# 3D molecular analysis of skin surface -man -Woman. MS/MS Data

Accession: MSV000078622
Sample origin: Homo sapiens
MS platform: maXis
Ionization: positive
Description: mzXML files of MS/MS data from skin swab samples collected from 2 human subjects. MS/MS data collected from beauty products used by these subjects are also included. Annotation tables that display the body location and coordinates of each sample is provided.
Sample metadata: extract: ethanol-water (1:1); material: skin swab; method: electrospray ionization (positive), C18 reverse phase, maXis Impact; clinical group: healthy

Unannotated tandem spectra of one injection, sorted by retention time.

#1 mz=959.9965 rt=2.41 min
strong (>30%): 468.9540 825.9376 444.1286 800.8707 512.3793 791.4302 514.7789 517.1163 802.8265 824.5140 385.2492 234.0665 866.1474 936.5132

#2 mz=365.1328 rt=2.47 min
strong (>30%): 365.1333
medium (5-30%): 206.8981 342.2064 255.1067 135.0438 184.9749 277.0494 283.3295 363.3520 209.0768 363.2079 319.1864 305.2358 324.1698

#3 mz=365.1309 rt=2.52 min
strong (>30%): 365.1357
medium (5-30%): 125.0274 229.0688 318.8808 363.1733 323.1816 347.2991 263.2099 220.0173 236.8884 330.0338 324.8870 237.1090 302.2736

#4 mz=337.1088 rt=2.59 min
strong (>30%): 332.8170 301.1054 319.1620 321.3169 122.9531 166.9741 223.0927 225.1009 301.0674 322.1916 193.1411 319.2615 335.1850 326.0795

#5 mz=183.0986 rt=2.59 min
strong (>30%): 141.9587 123.0790 165.0942 97.9709 125.0676 140.0274 142.9798 151.8869 181.0789 136.9240 142.9560
medium (5-30%): 153.0518 163.0826 165.0533

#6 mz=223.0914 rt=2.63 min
strong (>30%): 223.0943 221.0694
medium (5-30%): 135.0808 112.9913 155.0674 204.9302 123.1163 205.0983 198.9679 78.0630 79.9631

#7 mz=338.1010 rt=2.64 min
strong (>30%): 338.1021 247.1803 321.2306 85.9868 285.1313 311.0109 283.2523 317.8329
medium (5-30%): 325.0410 102.9590 260.0707 130.9945 248.1294 243.1570

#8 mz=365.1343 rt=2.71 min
strong (>30%): 365.1330
medium (5-30%): 291.0839 347.0317 343.1790 303.1529 199.0662 324.1374 267.1119 345.1396 252.0986

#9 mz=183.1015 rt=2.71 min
strong (>30%): 141.9582 111.0826 165.1629 143.9928 155.1046 142.9606 153.0466 160.9870 147.0758
medium (5-30%): 159.9714 183.1009 97.9680 139.9635 139.0420

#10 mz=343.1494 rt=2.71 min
strong (>30%): 163.0750 257.0718 181.0437 341.2018 105.0334 263.1128 94.0405 106.0374 179.0674 185.0804 341.2635
medium (5-30%): 257.2378 245.1879 285.0406

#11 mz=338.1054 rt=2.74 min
strong (>30%): 338.1006 235.1270 273.1770 293.9810 183.0283 249.1087 141.0536 254.9256 223.0954 225.0947 319.9763 211.1251 188.0192 336.1983

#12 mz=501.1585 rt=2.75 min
strong (>30%): 501.1544 283.1522
medium (5-30%): 487.8949 254.0273 261.0349 445.4381 279.9727 162.9478 262.9615 123.0392 211.0733 283.1020 315.1422 355.0160

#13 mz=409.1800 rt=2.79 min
strong (>30%): 409.1789 343.1130 365.1946 403.8448 257.0051 278.1738 340.0891 312.8990 261.1152 303.0735 299.1776
medium (5-30%): 239.0838 273.1180 327.0792

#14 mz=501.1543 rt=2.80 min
strong (>30%): 501.1579
medium (5-30%): 470.0450 246.1148 336.0528 283.1514 325.0452 354.1354 223.0986 459.2805 215.1265 463.1532 89.9499 132.0608 180.9985

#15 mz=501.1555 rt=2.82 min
strong (>30%): 501.1534
medium (5-30%): 363.0981 498.6631 410.3425 241.1306 484.8792 499.3478 456.2270 100.0854 403.1132 338.0514 357.0853 429.1645 493.0565

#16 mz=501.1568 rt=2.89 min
strong (>30%): 501.1587
medium (5-30%): 498.6505 343.1014 185.0860 356.8633 430.1381 167.0691 327.1115 382.1299 489.2453 443.2729 480.1310 265.0959 237.1151

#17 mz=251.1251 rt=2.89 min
strong (>30%): 251.1226 249.1182
medium (5-30%): 174.0690 244.1358 191.9395 193.0634 125.0987 205.0871 195.0653 227.0999 231.1400 181.0787 184.0558 109.0239

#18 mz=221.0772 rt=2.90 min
strong (>30%): 221.0801 191.1214 201.0708 96.9366 205.1071
medium (5-30%): 219.0648 182.9584 209.0855 219.1031 201.9863 177.1444 219.2121

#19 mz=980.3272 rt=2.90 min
strong (>30%): 501.1558 502.1631 249.1087
medium (5-30%): 834.1484 875.3029 784.8306 822.2402 465.1296 804.5750 935.2459 631.1170 835.4941 881.7745 633.0635

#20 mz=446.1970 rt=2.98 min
strong (>30%): 265.1418 217.1246 443.9097
medium (5-30%): 263.3292 285.1010 127.0024 167.0509 176.0888 258.3083 337.1842 122.0299 330.9888 426.0771 189.1205

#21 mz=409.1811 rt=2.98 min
strong (>30%): 251.1200 384.4482 274.0725 381.0721 387.4434 197.0774 323.1671 300.0593 290.1204 319.2930 144.9977 154.0282 137.0589 361.0716

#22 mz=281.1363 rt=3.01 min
strong (>30%): 281.1395 198.8448 245.1510 261.0994 211.0532 218.9885 251.0875 189.0826 279.1249 161.0959 219.1416 226.1444 148.9867 202.1252

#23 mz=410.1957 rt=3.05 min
strong (>30%): 410.1927 351.0743 341.2465 363.1286 274.0103 278.1627 295.0915 391.0644 405.0819 254.1256 183.2144 279.1641 187.9702 401.1258

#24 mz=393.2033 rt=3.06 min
strong (>30%): 393.2063 294.1311 202.1333 374.1874 242.1555 353.1579 249.1054 153.9911 243.0267 257.1548 207.0928 227.0757 250.0865 261.0925

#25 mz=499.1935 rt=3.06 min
strong (>30%): 499.1956 496.5714 391.1426
medium (5-30%): 454.2646 167.0700 488.1053 454.1118 171.0882 252.1303 343.0963 479.2125 271.1018 220.0999 181.0411

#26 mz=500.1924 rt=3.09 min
strong (>30%): 500.1919 181.0485 255.1195 210.0940 378.1599 365.0576 390.0493 498.5651 156.0754 182.0441 297.1429 261.0283 415.2556 453.0735

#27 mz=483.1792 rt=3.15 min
strong (>30%): 181.0500 483.1842 370.1024 437.1592 241.0729 195.0514 319.1261 181.0840 441.1342 265.0847 322.1948 179.0728 289.0909 151.0343

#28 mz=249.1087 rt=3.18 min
strong (>30%): 249.1110 165.8315 167.1206 189.1017 129.0668 213.1110 187.0708 115.0551 213.0461 138.9835 157.0667 97.0738 206.1318 147.1025

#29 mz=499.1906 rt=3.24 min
strong (>30%): 499.1939
medium (5-30%): 223.0661 153.0592 453.1548 373.0879 337.0900 267.1516 81.0383 254.1132 258.1362 343.0990 374.0766 247.0839 291.1254

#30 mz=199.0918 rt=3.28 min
strong (>30%): 199.0909
medium (5-30%): 181.9825 181.0841 196.0618 156.0755 139.0492 155.0673 133.0943 197.0860 125.0965 179.0063 158.9582 114.0050 197.1084
